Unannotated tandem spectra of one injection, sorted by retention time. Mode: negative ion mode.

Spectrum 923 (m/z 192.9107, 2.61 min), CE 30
<peaks>
1) '64.0905': 2
2) '85.0275': 2
3) '90.9315': 2
4) '104.0231': 2
5) '129.0179': 5
6) '134.0362': 4
7) '147.0286': 5
8) '149.0600': 2
9) '174.9001': 15
10) '177.0139': 4
11) '178.0260': 10
12) '192.9109': 100
</peaks>

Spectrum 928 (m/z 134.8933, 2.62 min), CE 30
<peaks>
1) '92.0239': 47
2) '99.9241': 1
3) '107.0347': 2
4) '134.8934': 100
</peaks>

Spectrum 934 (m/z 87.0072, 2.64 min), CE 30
<peaks>
1) '50.7184': 3
2) '55.3208': 3
3) '59.0121': 6
4) '59.4793': 2
5) '59.9835': 3
6) '70.4453': 3
7) '87.0072': 100
</peaks>

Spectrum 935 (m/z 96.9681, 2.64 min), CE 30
<peaks>
1) '78.9575': 100
2) '96.9682': 22
</peaks>

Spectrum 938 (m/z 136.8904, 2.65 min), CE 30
<peaks>
1) '65.9970': 1
2) '92.0238': 1
3) '92.0489': 3
4) '93.0331': 61
5) '93.0443': 18
6) '94.0280': 5
7) '94.0360': 1
8) '95.0236': 1
9) '99.9244': 1
10) '108.0438': 3
11) '109.0399': 1
12) '136.8905': 100
</peaks>

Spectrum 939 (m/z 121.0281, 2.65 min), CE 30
<peaks>
1) '59.0124': 1
2) '66.0331': 1
3) '74.9806': 1
4) '77.0228': 1
5) '94.0284': 34
6) '102.9362': 1
7) '121.0283': 100
</peaks>

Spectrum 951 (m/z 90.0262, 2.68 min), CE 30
<peaks>
1) '59.0124': 23
2) '60.9914': 6
3) '71.0124': 29
4) '87.0072': 23
5) '90.0264': 100
</peaks>

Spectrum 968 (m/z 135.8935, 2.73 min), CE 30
<peaks>
1) '65.0128': 4
2) '92.0240': 100
3) '92.0490': 8
4) '93.0272': 8
5) '93.0329': 27
6) '93.0442': 10
7) '99.9243': 5
8) '108.0441': 5
9) '135.8936': 41
</peaks>

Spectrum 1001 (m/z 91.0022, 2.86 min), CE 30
<peaks>
1) '63.0803': 100
</peaks>

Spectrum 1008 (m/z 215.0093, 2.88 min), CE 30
<peaks>
1) '61.9865': 3
2) '96.0477': 1
3) '164.8370': 1
4) '215.0095': 100
</peaks>

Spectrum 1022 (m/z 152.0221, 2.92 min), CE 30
<peaks>
1) '108.0189': 100
2) '108.0437': 3
3) '109.0155': 3
4) '109.0223': 8
5) '126.0296': 9
</peaks>

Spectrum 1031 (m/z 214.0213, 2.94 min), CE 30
<peaks>
1) '61.9868': 100
2) '102.8658': 6
3) '151.0251': 65
4) '160.8167': 7
5) '177.9020': 36
</peaks>

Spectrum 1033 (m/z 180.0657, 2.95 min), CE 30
<peaks>
1) '59.0123': 7
2) '71.0122': 10
3) '72.0075': 17
4) '87.0072': 7
5) '89.0229': 15
6) '93.0331': 13
7) '101.0230': 14
8) '119.0336': 4
9) '119.0489': 23
10) '161.0445': 8
11) '163.0391': 60
12) '164.0425': 5
13) '166.0262': 5
14) '180.0660': 100
</peaks>

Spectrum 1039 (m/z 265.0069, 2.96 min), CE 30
<peaks>
1) '86.0278': 1
2) '134.0460': 1
3) '151.0250': 100
4) '191.0058': 4
5) '219.0007': 14
6) '237.0123': 7
</peaks>

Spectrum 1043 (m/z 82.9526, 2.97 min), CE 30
<peaks>
1) '66.9577': 3
2) '82.9526': 100
</peaks>

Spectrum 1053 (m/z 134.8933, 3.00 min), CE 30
<peaks>
1) '65.0131': 2
2) '92.0239': 100
3) '93.0275': 2
4) '134.8934': 20
</peaks>

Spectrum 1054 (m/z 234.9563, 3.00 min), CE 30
<peaks>
1) '61.9866': 2
2) '82.9526': 90
3) '99.9239': 4
4) '125.9272': 3
5) '133.0145': 12
6) '134.0220': 22
7) '151.0250': 4
8) '191.9496': 3
9) '206.0440': 2
10) '207.9449': 7
11) '208.8452': 2
12) '208.9747': 2
13) '234.9565': 100
</peaks>

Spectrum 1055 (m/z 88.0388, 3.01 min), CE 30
<peaks>
1) '59.0123': 25
2) '60.9914': 12
3) '71.0124': 34
4) '72.0474': 3
5) '88.0390': 100
</peaks>

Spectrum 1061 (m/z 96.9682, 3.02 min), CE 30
<peaks>
1) '78.9575': 100
2) '96.9681': 19
</peaks>

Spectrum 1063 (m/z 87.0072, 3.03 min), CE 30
<peaks>
1) '55.5577': 2
2) '59.0120': 12
3) '63.9025': 2
4) '68.6187': 2
5) '70.3222': 2
6) '87.0073': 100
</peaks>

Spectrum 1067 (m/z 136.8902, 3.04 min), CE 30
<peaks>
1) '92.0239': 17
2) '92.0489': 5
3) '93.0270': 42
4) '93.0329': 77
5) '93.0442': 21
6) '94.0282': 6
7) '94.0360': 1
8) '99.9240': 1
9) '102.0065': 1
10) '108.0439': 5
11) '109.0393': 1
12) '136.8905': 100
</peaks>

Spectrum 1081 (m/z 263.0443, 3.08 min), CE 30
<peaks>
1) '97.0619': 17
2) '130.0239': 17
3) '130.0857': 100
4) '145.1236': 20
</peaks>

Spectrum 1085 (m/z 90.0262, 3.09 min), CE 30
<peaks>
1) '59.0120': 17
2) '60.9914': 5
3) '71.0123': 26
4) '87.0070': 19
5) '90.0263': 100
</peaks>

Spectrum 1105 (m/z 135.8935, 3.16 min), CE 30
<peaks>
1) '65.0127': 4
2) '92.0239': 100
3) '92.0493': 7
4) '93.0272': 9
5) '93.0329': 28
6) '93.0441': 5
7) '99.9243': 4
8) '108.0446': 6
9) '135.8935': 37
</peaks>

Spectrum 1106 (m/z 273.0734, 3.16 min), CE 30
<peaks>
1) '89.0229': 2
2) '116.9272': 100
3) '117.9275': 9
4) '130.9825': 18
5) '158.9774': 33
6) '159.9782': 2
7) '177.9023': 20
8) '184.0609': 6
9) '227.0668': 9
10) '237.9694': 1
11) '254.8735': 6
12) '255.8811': 1
</peaks>

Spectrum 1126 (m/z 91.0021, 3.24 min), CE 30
<peaks>
1) '51.6009': 78
2) '55.0039': 94
3) '66.7956': 94
4) '80.4224': 98
5) '84.2183': 100
</peaks>

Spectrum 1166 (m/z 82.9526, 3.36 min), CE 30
<peaks>
1) '66.9578': 3
2) '82.9527': 100
</peaks>

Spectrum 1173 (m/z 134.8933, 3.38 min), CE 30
<peaks>
1) '65.0129': 1
2) '92.0240': 59
3) '99.9242': 2
4) '134.8934': 100
</peaks>

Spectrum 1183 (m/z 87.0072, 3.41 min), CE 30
<peaks>
1) '59.0121': 5
2) '87.0072': 100
</peaks>

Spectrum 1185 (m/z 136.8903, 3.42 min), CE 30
<peaks>
1) '92.0237': 1
2) '92.0489': 4
3) '93.0331': 71
4) '93.0443': 14
5) '94.0282': 4
6) '94.0360': 1
7) '95.0231': 1
8) '108.0439': 2
9) '109.0391': 1
10) '136.8905': 100
</peaks>

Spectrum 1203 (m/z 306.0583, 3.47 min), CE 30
<peaks>
1) '52.6516': 1
2) '61.9868': 100
3) '96.9142': 2
4) '140.2505': 2
5) '151.5255': 2
6) '170.7242': 2
</peaks>

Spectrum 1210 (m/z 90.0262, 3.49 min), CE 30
<peaks>
1) '59.0124': 25
2) '71.0123': 32
3) '87.0069': 19
4) '90.0262': 100
</peaks>

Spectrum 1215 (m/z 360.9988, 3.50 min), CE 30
<peaks>
1) '52.6053': 2
2) '54.4821': 2
3) '56.4998': 2
4) '58.2195': 2
5) '66.5131': 2
6) '76.7916': 2
7) '92.6721': 3
8) '97.7696': 2
9) '104.2226': 2
10) '116.9271': 100
11) '117.9274': 5
12) '128.5958': 2
13) '134.0461': 10
14) '285.4367': 2
</peaks>

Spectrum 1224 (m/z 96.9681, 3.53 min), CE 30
<peaks>
1) '78.8728': 1
2) '78.9576': 100
3) '96.9681': 25
</peaks>

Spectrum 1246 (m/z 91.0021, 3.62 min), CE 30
<peaks>
1) '68.1394': 100
2) '74.1925': 89
</peaks>

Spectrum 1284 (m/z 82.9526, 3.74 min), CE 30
<peaks>
1) '66.9578': 3
2) '82.9527': 100
</peaks>

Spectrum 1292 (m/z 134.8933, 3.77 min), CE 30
<peaks>
1) '65.0128': 2
2) '92.0239': 61
3) '93.0269': 2
4) '99.9242': 2
5) '107.0349': 3
6) '134.8935': 100
</peaks>

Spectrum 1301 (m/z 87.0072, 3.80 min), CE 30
<peaks>
1) '50.9792': 2
2) '59.0120': 13
3) '67.8818': 2
4) '79.9290': 2
5) '87.0074': 100
</peaks>

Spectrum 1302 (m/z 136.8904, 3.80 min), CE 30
<peaks>
1) '66.0333': 1
2) '90.1190': 1
3) '92.0237': 2
4) '92.0491': 4
5) '93.0331': 71
6) '93.0442': 16
7) '94.0281': 5
8) '99.9242': 1
9) '108.0441': 4
10) '109.0030': 1
11) '109.0396': 2
12) '110.1262': 1
13) '136.8905': 100
</peaks>

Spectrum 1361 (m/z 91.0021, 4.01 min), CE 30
<peaks>
1) '50.0307': 75
2) '51.9084': 80
3) '87.9328': 100
</peaks>

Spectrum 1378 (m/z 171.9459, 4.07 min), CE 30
<peaks>
1) '74.0231': 20
2) '84.0437': 5
3) '85.0278': 7
4) '93.0331': 6
5) '99.9245': 40
6) '103.0390': 5
7) '110.0957': 7
8) '111.0799': 10
9) '115.9194': 100
10) '127.0750': 10
11) '130.0864': 39
12) '131.0807': 6
13) '154.9464': 80
14) '171.9460': 79
</peaks>

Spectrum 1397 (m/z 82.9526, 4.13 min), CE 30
<peaks>
1) '66.9576': 4
2) '82.9526': 100
</peaks>

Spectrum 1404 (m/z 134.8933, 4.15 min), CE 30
<peaks>
1) '65.0127': 1
2) '92.0239': 63
3) '92.0490': 1
4) '99.9243': 1
5) '107.0347': 3
6) '134.8934': 100
</peaks>

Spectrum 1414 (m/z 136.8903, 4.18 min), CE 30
<peaks>
1) '66.0332': 1
2) '92.0238': 1
3) '92.0489': 5
4) '93.0331': 93
5) '93.0442': 19
6) '94.0282': 6
7) '94.0362': 2
8) '95.0233': 1
9) '99.9246': 1
10) '108.0441': 2
11) '125.8525': 1
12) '136.8905': 100
</peaks>

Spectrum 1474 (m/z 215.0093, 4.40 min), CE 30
<peaks>
1) '51.9602': 1
2) '69.0332': 1
3) '177.9022': 3
4) '186.1054': 1
5) '215.0093': 100
</peaks>

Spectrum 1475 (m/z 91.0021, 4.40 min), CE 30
<peaks>
1) '56.0535': 100
</peaks>

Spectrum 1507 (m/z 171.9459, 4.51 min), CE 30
<peaks>
1) '74.0230': 6
2) '99.9241': 36
3) '111.0797': 9
4) '115.9192': 100
5) '116.9194': 5
6) '127.0749': 7
7) '127.9562': 5
8) '128.1069': 6
9) '130.0862': 40
10) '131.0812': 5
11) '144.0440': 6
12) '154.9464': 71
13) '171.9460': 90
</peaks>

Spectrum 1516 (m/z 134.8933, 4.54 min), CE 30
<peaks>
1) '92.0239': 70
2) '92.0488': 2
3) '107.0349': 3
4) '134.8934': 100
</peaks>

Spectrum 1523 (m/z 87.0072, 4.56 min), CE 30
<peaks>
1) '54.2082': 2
2) '59.0120': 14
3) '87.0072': 100
</peaks>

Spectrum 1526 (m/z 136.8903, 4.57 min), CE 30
<peaks>
1) '70.9580': 1
2) '92.0241': 1
3) '92.0487': 5
4) '93.0330': 95
5) '93.0442': 23
6) '94.0283': 8
7) '95.0235': 2
8) '99.9241': 2
9) '108.0442': 2
10) '136.8904': 100
</peaks>

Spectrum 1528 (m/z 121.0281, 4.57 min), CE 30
<peaks>
1) '66.0332': 2
2) '89.0108': 1
3) '93.0326': 1
4) '94.0283': 31
5) '97.9305': 1
6) '121.0282': 100
</peaks>

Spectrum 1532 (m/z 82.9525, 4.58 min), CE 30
<peaks>
1) '66.9577': 3
2) '82.9526': 100
</peaks>

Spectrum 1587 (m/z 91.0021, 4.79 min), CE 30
<peaks>
1) '62.9212': 99
2) '86.0152': 100
</peaks>

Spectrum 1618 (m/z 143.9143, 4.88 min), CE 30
<peaks>
1) '57.0329': 3
2) '59.0121': 1
3) '71.0120': 2
4) '74.0229': 4
5) '83.0484': 1
6) '85.0279': 1
7) '99.9243': 100
8) '100.0385': 1
9) '100.0751': 4
10) '100.9245': 10
11) '101.0591': 4
12) '102.0543': 1
13) '127.0385': 1
14) '143.9144': 18
</peaks>

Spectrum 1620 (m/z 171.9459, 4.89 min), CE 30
<peaks>
1) '60.9984': 3
2) '74.0230': 9
3) '74.0919': 3
4) '93.0326': 5
5) '99.9245': 42
6) '111.0803': 13
7) '115.9192': 100
8) '116.9197': 4
9) '122.9734': 4
10) '127.0379': 4
11) '127.0748': 7
12) '130.0859': 27
13) '154.9462': 59
14) '171.9460': 99
</peaks>

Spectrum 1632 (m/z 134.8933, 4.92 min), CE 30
<peaks>
1) '65.0128': 1
2) '92.0239': 65
3) '93.0275': 1
4) '99.9240': 2
5) '107.0350': 3
6) '134.8934': 100
</peaks>

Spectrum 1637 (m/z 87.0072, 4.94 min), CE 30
<peaks>
1) '52.7725': 2
2) '59.0120': 6
3) '65.1880': 2
4) '66.3275': 2
5) '75.5871': 2
6) '80.8523': 2
7) '83.9111': 2
8) '87.0072': 100
</peaks>

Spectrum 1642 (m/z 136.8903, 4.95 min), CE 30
<peaks>
1) '66.0332': 1
2) '92.0237': 1
3) '92.0488': 6
4) '93.0331': 86
5) '93.0442': 20
6) '94.0282': 6
7) '95.0238': 2
8) '108.0439': 2
9) '109.0033': 1
10) '109.0280': 2
11) '136.8905': 100
</peaks>

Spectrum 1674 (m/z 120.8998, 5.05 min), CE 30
<peaks>
1) '59.0120': 3
2) '61.9866': 6
3) '66.0332': 4
4) '94.0283': 100
5) '94.9424': 3
6) '120.8996': 16
</peaks>

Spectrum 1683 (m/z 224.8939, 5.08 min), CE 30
<peaks>
1) '59.0123': 28
2) '60.0155': 2
3) '87.0071': 2
4) '103.0021': 2
5) '118.9027': 3
6) '161.0445': 13
7) '179.0553': 100
8) '181.0755': 2
</peaks>

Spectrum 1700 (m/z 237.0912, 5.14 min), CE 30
<peaks>
1) '63.0534': 1
2) '171.1343': 1
3) '237.0915': 100
</peaks>

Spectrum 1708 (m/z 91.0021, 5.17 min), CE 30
<peaks>
1) '50.0179': 100
2) '73.8909': 95
</peaks>

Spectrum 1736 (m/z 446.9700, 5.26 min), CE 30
<peaks>
1) '98.9128': 3
2) '116.9053': 4
3) '118.9027': 41
4) '151.0249': 47
5) '246.3079': 4
6) '274.7009': 3
7) '283.0695': 100
8) '284.0262': 4
9) '284.0715': 8
10) '330.9822': 5
</peaks>

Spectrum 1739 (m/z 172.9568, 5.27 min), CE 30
<peaks>
1) '59.0122': 2
2) '85.0275': 2
3) '93.0327': 2
4) '99.9240': 6
5) '111.0800': 12
6) '115.9188': 9
7) '116.9193': 1
8) '127.1117': 3
9) '129.0911': 1
10) '130.0856': 2
11) '131.0811': 2
12) '154.9462': 100
13) '155.9456': 6
14) '172.9577': 23
</peaks>

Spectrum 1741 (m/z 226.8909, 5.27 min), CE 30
<peaks>
1) '120.8995': 63
2) '121.1492': 15
3) '130.9825': 51
4) '158.9772': 31
5) '165.1268': 14
6) '180.0590': 20
7) '181.0707': 100
8) '183.1383': 26
</peaks>

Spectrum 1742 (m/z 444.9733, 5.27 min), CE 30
<peaks>
1) '50.0375': 3
2) '116.9058': 40
3) '151.0248': 48
4) '259.7587': 4
5) '279.9016': 3
6) '283.0685': 100
7) '284.0695': 5
8) '362.9965': 4
</peaks>

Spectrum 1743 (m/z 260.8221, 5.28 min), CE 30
<peaks>
1) '70.0583': 1
2) '132.8989': 2
3) '134.8933': 100
4) '135.8937': 3
5) '167.0368': 2
6) '260.8233': 7
</peaks>

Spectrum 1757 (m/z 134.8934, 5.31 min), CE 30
<peaks>
1) '92.0239': 95
2) '107.0350': 5
3) '134.8934': 100
</peaks>

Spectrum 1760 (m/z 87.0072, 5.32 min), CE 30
<peaks>
1) '50.2669': 2
2) '58.2084': 2
3) '59.0120': 9
4) '72.4752': 3
5) '73.4245': 2
6) '87.0073': 100
</peaks>

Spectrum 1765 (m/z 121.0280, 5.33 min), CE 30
<peaks>
1) '60.9117': 1
2) '66.0332': 2
3) '94.0283': 38
4) '121.0281': 100
</peaks>

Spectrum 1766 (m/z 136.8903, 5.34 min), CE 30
<peaks>
1) '92.0239': 2
2) '92.0488': 6
3) '93.0330': 100
4) '93.0441': 23
5) '94.0284': 9
6) '94.0358': 4
7) '95.0231': 1
8) '108.0439': 4
9) '109.0394': 2
10) '136.8904': 66
</peaks>

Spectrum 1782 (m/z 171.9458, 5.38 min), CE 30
<peaks>
1) '59.0120': 4
2) '74.0229': 17
3) '85.0277': 4
4) '93.0329': 4
5) '99.9245': 33
6) '111.0798': 16
7) '115.9193': 100
8) '116.9191': 3
9) '127.0749': 6
10) '130.0861': 23
11) '131.0811': 5
12) '144.0445': 4
13) '154.9460': 58
14) '171.9458': 94
</peaks>

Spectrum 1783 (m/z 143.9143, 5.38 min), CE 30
<peaks>
1) '57.0327': 4
2) '71.0121': 2
3) '74.0229': 4
4) '83.0485': 2
5) '85.0278': 2
6) '99.0436': 2
7) '99.9243': 100
8) '100.0750': 7
9) '100.9245': 12
10) '101.0595': 7
11) '102.0542': 2
12) '115.9191': 5
13) '127.0384': 4
14) '143.9144': 21
</peaks>

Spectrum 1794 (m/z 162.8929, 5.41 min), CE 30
<peaks>
1) '72.0075': 28
2) '118.9028': 3
3) '119.0488': 1
4) '147.0439': 100
</peaks>

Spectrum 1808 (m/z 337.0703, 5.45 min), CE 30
<peaks>
1) '61.9865': 96
2) '164.0704': 100
3) '167.9219': 30
4) '270.1359': 26
5) '271.1073': 25
6) '292.9814': 23
7) '310.0196': 22
8) '331.7605': 23
</peaks>

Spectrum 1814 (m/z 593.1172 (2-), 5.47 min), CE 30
<peaks>
1) '89.3403': 4
2) '125.0342': 100
3) '134.0465': 29
4) '139.1502': 4
5) '150.0408': 17
6) '176.9947': 17
7) '195.0064': 5
8) '264.6874': 5
9) '282.9959': 4
10) '303.0404': 18
11) '321.0495': 6
12) '330.0615': 10
13) '608.7372': 5
</peaks>

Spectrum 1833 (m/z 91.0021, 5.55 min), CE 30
<peaks>
1) '52.0389': 85
2) '73.9820': 100
</peaks>

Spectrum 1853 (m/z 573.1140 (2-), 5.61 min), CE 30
<peaks>
1) '82.0750': 4
2) '92.6709': 5
3) '96.9674': 5
4) '106.1481': 3
5) '125.0343': 100
6) '134.0460': 34
7) '176.9947': 7
8) '195.0044': 5
9) '288.0396': 6
10) '303.0395': 8
11) '330.0605': 19
12) '481.0474': 5
13) '500.7139': 4
14) '937.9200': 5
</peaks>

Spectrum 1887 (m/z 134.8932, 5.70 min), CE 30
<peaks>
1) '92.0239': 66
2) '93.0268': 2
3) '99.9241': 2
4) '107.0350': 3
5) '134.8934': 100
</peaks>

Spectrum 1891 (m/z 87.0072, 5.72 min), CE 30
<peaks>
1) '59.0121': 6
2) '59.9833': 2
3) '87.0072': 100
</peaks>

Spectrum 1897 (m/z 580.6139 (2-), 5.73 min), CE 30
<peaks>
1) '92.6725': 5
2) '98.6253': 3
3) '125.0343': 100
4) '126.0381': 4
5) '134.0459': 50
6) '176.9950': 23
7) '195.0063': 14
8) '197.3076': 3
9) '303.0397': 24
10) '321.0505': 6
11) '330.0616': 14
12) '383.0080': 5
13) '634.1039': 3
14) '821.4699': 3
</peaks>

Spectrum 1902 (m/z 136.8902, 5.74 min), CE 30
<peaks>
1) '65.9967': 1
2) '86.8714': 1
3) '92.0489': 6
4) '93.0331': 99
5) '93.0442': 18
6) '94.0284': 9
7) '95.0230': 1
8) '99.9242': 4
9) '108.0440': 5
10) '109.0028': 2
11) '109.0281': 2
12) '109.0397': 1
13) '136.8905': 100
</peaks>

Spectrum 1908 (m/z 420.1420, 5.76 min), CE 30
<peaks>
1) '134.0598': 14
2) '178.0501': 100
3) '179.0531': 3
</peaks>

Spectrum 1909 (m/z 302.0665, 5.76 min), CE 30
<peaks>
1) '83.0233': 64
2) '125.0334': 100
3) '134.0458': 98
4) '151.0219': 87
5) '158.1006': 70
</peaks>

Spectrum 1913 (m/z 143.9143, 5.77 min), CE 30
<peaks>
1) '57.0327': 3
2) '71.0121': 2
3) '74.0232': 5
4) '83.0485': 2
5) '99.0437': 1
6) '99.9243': 100
7) '100.0754': 6
8) '100.9244': 8
9) '101.0592': 4
10) '102.0543': 1
11) '115.9193': 2
12) '126.0545': 1
13) '127.0388': 1
14) '143.9143': 21
</peaks>

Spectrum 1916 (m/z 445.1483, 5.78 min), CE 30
<peaks>
1) '134.0599': 13
2) '178.0500': 100
3) '179.0538': 4
</peaks>

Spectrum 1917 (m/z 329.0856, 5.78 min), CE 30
<peaks>
1) '61.9869': 100
</peaks>

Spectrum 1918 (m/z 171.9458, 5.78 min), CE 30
<peaks>
1) '71.0619': 3
2) '74.0230': 6
3) '83.0483': 3
4) '99.9243': 46
5) '111.0797': 11
6) '115.9193': 100
7) '116.9189': 5
8) '127.0750': 6
9) '127.1110': 4
10) '128.1064': 6
11) '130.0860': 93
12) '154.0859': 4
13) '154.9459': 25
14) '171.9460': 98
</peaks>

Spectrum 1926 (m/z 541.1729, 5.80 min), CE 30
<peaks>
1) '134.0459': 100
2) '135.0489': 4
3) '270.0665': 3
4) '271.0634': 24
5) '339.2344': 1
6) '406.1176': 8
7) '537.3025': 1
</peaks>

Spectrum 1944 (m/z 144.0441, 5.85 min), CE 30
<peaks>
1) '57.0330': 5
2) '59.0121': 3
3) '74.0229': 3
4) '83.0485': 4
5) '85.0277': 1
6) '99.0434': 2
7) '99.9243': 100
8) '100.0750': 4
9) '100.9244': 13
10) '101.0591': 4
11) '102.0544': 3
12) '115.9190': 3
13) '127.0385': 5
14) '144.0442': 31
</peaks>

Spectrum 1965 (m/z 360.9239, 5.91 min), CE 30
<peaks>
1) '101.8929': 9
2) '113.0231': 100
3) '175.0228': 22
4) '197.8197': 11
5) '288.9692': 16
6) '313.1385': 10
7) '349.1820': 13
</peaks>

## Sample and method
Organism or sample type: Mus musculus
MS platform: Thermo Q Exactive Orbitrap
Preparation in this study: 20 mg kidney homogenized in cold methanol with 2-chlorophenylalanine, filtered; HSS T3 reversed-phase UPLC, Q Exactive Orbitrap, positive and negative modes.
Study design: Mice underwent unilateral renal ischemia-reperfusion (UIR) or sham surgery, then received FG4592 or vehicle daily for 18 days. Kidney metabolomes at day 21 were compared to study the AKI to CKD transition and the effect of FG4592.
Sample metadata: strain: C57BL/6; time: day 21 after surgery; treatment: unilateral ischemia-reperfusion (UIR); method: negative mode; material: kidney
Study: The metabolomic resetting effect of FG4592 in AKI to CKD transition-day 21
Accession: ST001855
